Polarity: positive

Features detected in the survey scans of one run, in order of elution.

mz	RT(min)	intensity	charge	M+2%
733.296	10.53	2.0e1	-	-
293.221	10.54	2.9e1	-	-
516.318	10.54	1.9e1	-	-
241.889	10.54	1.0e1	-	-
453.241	10.55	1.0e1	-	-
140.998	10.55	9.0e0	-	-
575.239	10.56	1.1e1	-	-
577.287	10.57	1.8e1	-	-
355.290	10.57	1.5e1	-	-
1152.663	10.57	1.3e1	-	-
240.109	10.57	1.0e1	-	-
275.210	10.58	3.1e1	-	-
139.991	10.58	2.8e1	-	-
128.957	10.58	2.8e1	-	-
617.266	10.59	1.8e1	-	-
649.221	10.59	9.1e0	-	-
158.966	10.60	5.2e1	-	-
452.250	10.60	3.2e1	-	-
169.980	10.60	1.1e1	-	-
182.988	10.60	2.7e1	-	-
412.213	10.61	2.5e1	-	-
366.153	10.61	2.0e1	-	-
540.318	10.62	1.7e1	-	-
516.305	10.62	1.1e1	-	-
262.235	10.62	9.1e0	-	-
492.279	10.63	4.9e1	-	-
186.965	10.63	2.6e1	-	-
130.968	10.64	2.2e1	-	-
478.298	10.64	2.1e1	-	-
185.987	10.64	1.0e1	-	-
293.215	10.65	3.4e1	-	-
184.985	10.65	2.0e1	-	-
111.519	10.65	1.5e1	-	-
1046.544	10.65	9.1e0	-	-
115.964	10.65	2.1e1	-	-
112.522	10.65	1.1e1	-	-
521.288	10.66	5.7e1	-	-
111.521	10.67	1.7e1	-	-
141.001	10.67	1.5e1	-	-
100.511	10.68	2.5e1	-	-
366.379	10.68	9.1e0	-	-
113.970	10.69	4.2e1	-	-
111.981	10.69	1.5e1	-	-
111.524	10.70	2.7e1	-	-
701.365	10.70	1.5e1	-	-
102.093	10.70	1.0e1	-	-
595.286	10.71	1.8e1	-	-
659.362	10.72	1.8e1	-	-
115.967	10.72	1.8e1	-	-
731.292	10.73	4.8e1	-	-
110.023	10.73	3.1e1	-	-
497.321	10.73	2.4e1	-	-
275.203	10.74	2.4e1	-	-
293.216	10.75	2.9e1	-	-
112.519	10.75	1.2e1	-	-
261.228	10.76	4.2e1	-	-
696.403	10.76	1.9e1	-	-
101.075	10.76	1.5e1	-	-
477.292	10.76	5.2e1	-	-
733.279	10.76	1.4e1	-	-
243.215	10.76	1.4e1	-	-
113.018	10.76	1.4e1	-	-
366.155	10.76	1.2e1	-	-
515.328	10.77	2.5e1	-	-
732.301	10.77	1.5e1	-	-
139.994	10.78	2.8e1	-	-
595.279	10.79	3.7e1	-	-
577.280	10.80	5.4e1	-	-
113.968	10.82	5.0e1	-	-
112.521	10.82	1.1e1	-	-
596.266	10.82	9.1e0	-	-
158.969	10.82	4.6e1	-	-
184.987	10.83	1.6e1	-	-
275.202	10.84	1.3e1	-	-
353.141	10.85	1.4e1	-	-
330.136	10.85	1.3e1	-	-
452.250	10.86	1.6e1	-	-
331.135	10.87	2.3e1	-	-
115.970	10.87	2.3e1	-	-
128.956	10.87	2.2e1	-	-
492.286	10.88	2.2e1	-	-
111.520	10.88	1.5e1	-	-
139.991	10.90	3.2e1	-	-
112.518	10.91	1.2e1	-	-
158.966	10.93	4.7e1	-	-
578.278	10.93	1.4e1	-	-
506.262	10.94	4.4e1	-	-
186.960	10.94	2.4e1	-	-
111.523	10.94	2.2e1	-	-
488.255	10.95	3.2e1	-	-
182.978	10.95	2.5e1	-	-
528.238	10.95	1.5e1	-	-
140.997	10.95	1.5e1	-	-
661.386	10.95	9.1e0	-	-
559.175	10.97	3.6e1	-	-
561.186	10.97	3.3e1	-	-
1009.489	10.97	2.7e1	-	-
259.212	10.98	1.9e1	-	-
102.094	10.98	1.3e1	-	-
461.198	10.98	1.2e1	-	-
467.125	10.98	1.7e1	-	-
527.242	10.99	5.7e1	-	-
201.013	11.00	1.8e1	-	-
507.259	11.00	1.4e1	-	-
506.277	11.01	4.9e1	-	-
518.316	11.01	1.8e1	-	-
110.022	11.02	3.3e1	-	-
115.967	11.02	1.5e1	-	-
112.516	11.02	1.4e1	-	-
111.981	11.02	1.2e1	-	-
139.994	11.04	2.9e1	-	-
145.957	11.04	9.1e0	-	-
528.246	11.05	1.7e1	-	-
102.095	11.06	1.4e1	-	-
158.962	11.07	3.3e1	-	-
130.970	11.08	2.0e1	-	-
184.993	11.08	1.7e1	-	-
307.197	11.08	1.2e1	-	-
279.234	11.08	1.2e1	-	-
139.989	11.09	3.2e1	-	-
982.535	11.09	1.9e1	-	-
291.205	11.09	1.7e1	-	-
259.216	11.09	1.2e1	-	-
335.264	11.09	2.6e1	-	-
633.204	11.10	4.9e1	-	-
158.006	11.10	1.0e1	-	-
100.511	11.11	2.5e1	-	-
115.971	11.11	1.8e1	-	-
500.287	11.11	1.1e1	-	-
601.270	11.12	3.0e1	-	-
201.012	11.12	1.8e1	-	-
331.146	11.12	1.3e1	-	-
184.081	11.12	9.1e0	-	-
542.321	11.13	2.7e1	-	-
581.299	11.13	2.7e1	-	-
287.636	11.13	1.6e1	-	-
635.213	11.14	5.1e1	-	-
577.273	11.14	3.9e1	-	-
596.313	11.15	3.3e1	-	-
635.206	11.15	4.8e1	-	-
632.198	11.15	3.9e1	-	-
110.019	11.15	2.5e1	-	-
111.525	11.15	1.9e1	-	-
184.988	11.15	1.5e1	-	-
102.091	11.15	1.2e1	-	-
241.199	11.16	9.7e0	-	-
139.993	11.18	3.0e1	-	-
288.639	11.18	2.1e1	-	-
543.316	11.18	1.1e1	-	-
278.636	11.18	9.4e0	-	-
261.228	11.21	3.2e1	-	-
596.321	11.21	2.5e1	-	-
186.962	11.21	2.3e1	-	-
111.522	11.21	2.0e1	-	-
338.292	11.21	1.7e1	-	-
498.321	11.21	1.4e1	-	-
141.964	11.22	5.7e1	-	-
182.983	11.22	1.9e1	-	-
287.641	11.22	1.5e1	-	-
635.199	11.23	3.8e1	-	-
281.090	11.23	1.9e1	-	-
128.958	11.23	1.7e1	-	-
354.284	11.25	3.9e1	-	-
158.968	11.25	3.7e1	-	-
497.318	11.26	5.0e1	-	-
259.214	11.26	4.9e1	-	-
701.386	11.26	3.4e1	-	-
528.240	11.26	2.5e1	-	-
110.019	11.26	2.2e1	-	-
112.519	11.26	1.5e1	-	-
558.174	11.26	5.2e1	-	-
471.255	11.26	3.6e1	-	-
113.968	11.26	3.5e1	-	-
184.990	11.26	2.1e1	-	-
1062.443	11.26	1.1e1	-	-
561.184	11.27	5.5e1	-	-
1065.442	11.27	2.4e1	-	-
115.967	11.27	2.0e1	-	-
559.180	11.28	4.7e1	-	-
482.333	11.29	3.8e1	-	-
184.995	11.29	1.8e1	-	-
1063.454	11.29	1.8e1	-	-
533.214	11.29	1.4e1	-	-
1011.512	11.30	3.4e1	-	-
1009.517	11.31	5.9e1	-	-
1067.456	11.31	1.6e1	-	-
568.226	11.31	1.4e1	-	-
983.552	11.31	4.8e1	1	-
529.263	11.31	3.4e1	-	-
158.964	11.31	2.8e1	-	-
259.210	11.32	6.0e1	-	-
470.240	11.32	5.9e1	-	-
338.286	11.32	2.1e1	-	-
403.149	11.32	1.7e1	-	-
1064.431	11.32	1.4e1	-	-
100.510	11.33	2.3e1	-	-
601.251	11.33	1.9e1	-	-
955.591	11.34	1.5e1	-	-
293.213	11.34	1.3e1	-	-
1067.428	11.34	1.2e1	-	-
600.176	11.34	1.1e1	-	-
500.278	11.35	1.4e1	-	-
638.190	11.35	1.3e1	-	-
596.323	11.36	2.5e1	-	-
1056.578	11.36	2.0e1	-	-
211.042	11.36	1.1e1	-	-
241.196	11.37	1.6e1	-	-
460.285	11.37	3.4e1	-	-
540.762	11.37	1.7e1	-	-
141.965	11.38	5.5e1	-	-
562.272	11.38	1.8e1	-	-
632.197	11.39	3.1e1	-	-
1026.590	11.40	3.1e1	-	-
529.265	11.40	2.5e1	-	-
542.318	11.41	6.1e1	-	-
412.217	11.41	5.1e1	-	-
524.317	11.41	2.2e1	-	-
601.268	11.41	2.1e1	-	-
526.268	11.41	1.7e1	-	-
263.247	11.41	1.4e1	-	-
467.120	11.42	1.2e1	-	-
637.202	11.42	2.8e1	-	-
482.334	11.42	2.8e1	-	-
143.964	11.42	2.4e1	-	-
501.287	11.42	1.7e1	-	-
527.257	11.43	4.4e1	-	-
1024.591	11.43	3.2e1	-	-
115.971	11.43	1.8e1	-	-
112.522	11.43	1.5e1	-	-
288.636	11.44	2.9e1	-	-
635.197	11.45	4.9e1	-	-
633.206	11.45	3.8e1	1	-
533.356	11.45	2.7e1	-	-
553.287	11.45	2.1e1	-	-
563.188	11.45	1.7e1	-	-
539.283	11.46	3.8e1	-	-
338.280	11.46	2.7e1	-	-
636.209	11.46	2.2e1	-	-
558.187	11.47	3.3e1	-	-
992.617	11.47	2.9e1	-	-
1075.506	11.47	2.1e1	-	-
568.237	11.48	4.6e1	-	-
528.250	11.48	1.7e1	-	-
544.802	11.48	1.3e1	-	-
1139.441	11.48	1.1e1	-	-
473.168	11.48	9.1e0	-	-
489.265	11.48	4.6e1	-	-
259.210	11.48	3.1e1	-	-
515.330	11.48	3.1e1	-	-
262.236	11.48	1.9e1	-	-
336.269	11.49	5.3e1	-	-
243.212	11.49	3.1e1	-	-
598.305	11.49	2.8e1	-	-
559.178	11.49	2.2e1	-	-
578.234	11.49	1.0e1	-	-
619.264	11.50	3.4e1	-	-
287.632	11.50	2.5e1	-	-
560.190	11.50	2.2e1	-	-
1078.513	11.50	1.0e1	-	-
497.319	11.51	5.4e1	-	-
336.274	11.51	5.4e1	-	-
480.295	11.51	5.3e1	-	-
275.204	11.51	1.2e1	-	-
619.277	11.52	3.2e1	-	-
139.989	11.52	2.4e1	-	-
511.253	11.52	2.3e1	-	-
571.239	11.52	2.3e1	-	-
311.030	11.52	1.3e1	-	-
461.286	11.52	1.1e1	-	-
141.965	11.53	5.9e1	-	-
498.310	11.53	1.7e1	-	-
530.256	11.53	1.3e1	-	-
1074.511	11.53	1.1e1	-	-
561.178	11.53	3.6e1	-	-
128.955	11.53	2.2e1	-	-
141.004	11.53	1.7e1	-	-
113.019	11.53	1.4e1	-	-
1009.480	11.55	1.5e1	-	-
334.253	11.56	3.9e1	-	-
338.280	11.56	3.4e1	-	-
280.247	11.56	1.8e1	-	-
1073.490	11.56	9.1e0	-	-
982.548	11.57	2.8e1	-	-
467.133	11.57	1.6e1	-	-
636.210	11.57	9.9e0	-	-
480.310	11.59	4.7e1	-	-
528.237	11.59	2.0e1	-	-
470.240	11.59	4.1e1	-	-
559.190	11.59	2.5e1	-	-
568.240	11.59	2.0e1	-	-
102.092	11.59	1.1e1	-	-
982.548	11.61	2.8e1	-	-
598.312	11.61	1.9e1	-	-
413.208	11.61	1.8e1	-	-
113.016	11.61	1.6e1	-	-
469.123	11.61	1.3e1	-	-
261.223	11.63	5.0e1	-	-
543.301	11.64	1.4e1	-	-
112.522	11.64	1.9e1	-	-
288.630	11.64	1.4e1	-	-
353.166	11.64	9.4e0	-	-
241.889	11.65	1.0e1	-	-
597.307	11.66	5.4e1	-	-
280.244	11.66	4.4e1	-	-
546.363	11.67	4.4e1	-	-
100.015	11.67	1.2e1	-	-
546.789	11.67	1.0e1	-	-
452.246	11.68	4.1e1	-	-
115.968	11.68	1.6e1	-	-
523.786	11.68	9.1e0	-	-
337.165	11.69	1.2e1	-	-
280.238	11.70	3.3e1	-	-
262.229	11.70	1.4e1	-	-
529.265	11.70	1.5e1	-	-
112.519	11.70	1.5e1	-	-
598.314	11.71	1.8e1	-	-
128.955	11.71	1.8e1	-	-
454.304	11.72	3.4e1	-	-
143.965	11.72	2.5e1	-	-
489.146	11.73	1.5e1	-	-
113.019	11.75	1.4e1	-	-
471.249	11.75	3.9e1	-	-
158.968	11.75	3.3e1	-	-
261.230	11.76	5.3e1	-	-
309.216	11.78	1.5e1	-	-
113.968	11.79	3.9e1	-	-
253.054	11.79	1.8e1	-	-
508.281	11.80	1.7e1	-	-
184.992	11.80	2.5e1	-	-
143.967	11.80	2.3e1	-	-
117.965	11.80	9.1e0	-	-
338.287	11.82	1.8e1	-	-
113.017	11.82	1.5e1	-	-
141.964	11.83	5.9e1	-	-
101.073	11.83	1.4e1	-	-
102.095	11.83	1.3e1	-	-
598.307	11.83	1.2e1	-	-
158.967	11.84	3.1e1	-	-
335.150	11.84	9.5e0	-	-
366.376	11.85	1.4e1	-	-
542.439	11.86	2.0e1	-	-
100.015	11.86	1.3e1	-	-
489.262	11.87	5.7e1	-	-
507.275	11.87	3.3e1	-	-
115.970	11.87	2.4e1	-	-
101.076	11.88	1.1e1	-	-
572.443	11.89	4.2e1	-	-
442.371	11.91	1.1e1	-	-
482.396	11.91	9.9e0	-	-
498.403	11.91	5.4e1	-	-
291.258	11.91	5.0e1	-	-
128.957	11.91	2.1e1	-	-
394.349	11.91	1.4e1	-	-
441.363	11.92	3.8e1	-	-
485.389	11.92	3.5e1	-	-
489.157	11.92	1.3e1	-	-
358.274	11.93	3.6e1	-	-
425.381	11.93	2.1e1	-	-
100.012	11.93	1.1e1	-	-
110.021	11.94	3.5e1	-	-
542.433	11.94	3.0e1	-	-
154.999	11.94	2.0e1	-	-
367.333	11.94	1.8e1	-	-
529.266	11.94	1.2e1	-	-
201.012	11.94	1.1e1	-	-
112.521	11.95	2.0e1	-	-
580.301	11.96	3.9e1	-	-
352.317	11.96	2.8e1	-	-
224.006	11.96	9.1e0	-	-
534.366	11.96	9.1e0	-	-
397.345	11.97	3.2e1	-	-
182.982	11.97	2.8e1	-	-
349.308	11.97	2.8e1	-	-
151.098	11.97	1.1e1	-	-
117.963	11.97	1.1e1	-	-
498.413	11.97	5.0e1	-	-
597.304	11.97	4.1e1	1	-
381.343	11.97	3.1e1	-	-
140.996	11.97	2.0e1	-	-
441.369	11.98	4.5e1	-	-
277.217	11.98	2.1e1	-	-
489.269	12.00	5.7e1	-	-
651.221	12.00	9.1e0	-	-
433.243	12.01	5.8e1	-	-
393.329	12.01	2.3e1	-	-
416.319	12.01	1.7e1	-	-
489.260	12.02	5.4e1	-	-
261.227	12.02	2.7e1	-	-
102.091	12.02	1.1e1	-	-
313.247	12.02	4.6e1	-	-
381.337	12.02	2.7e1	-	-
161.106	12.02	1.0e1	-	-
620.441	12.03	1.2e1	-	-
529.411	12.04	1.9e1	-	-
349.296	12.05	3.6e1	-	-
262.155	12.05	1.1e1	-	-
619.296	12.05	1.0e1	-	-
586.459	12.05	9.1e0	-	-
117.966	12.05	9.1e0	-	-
433.237	12.06	5.9e1	-	-
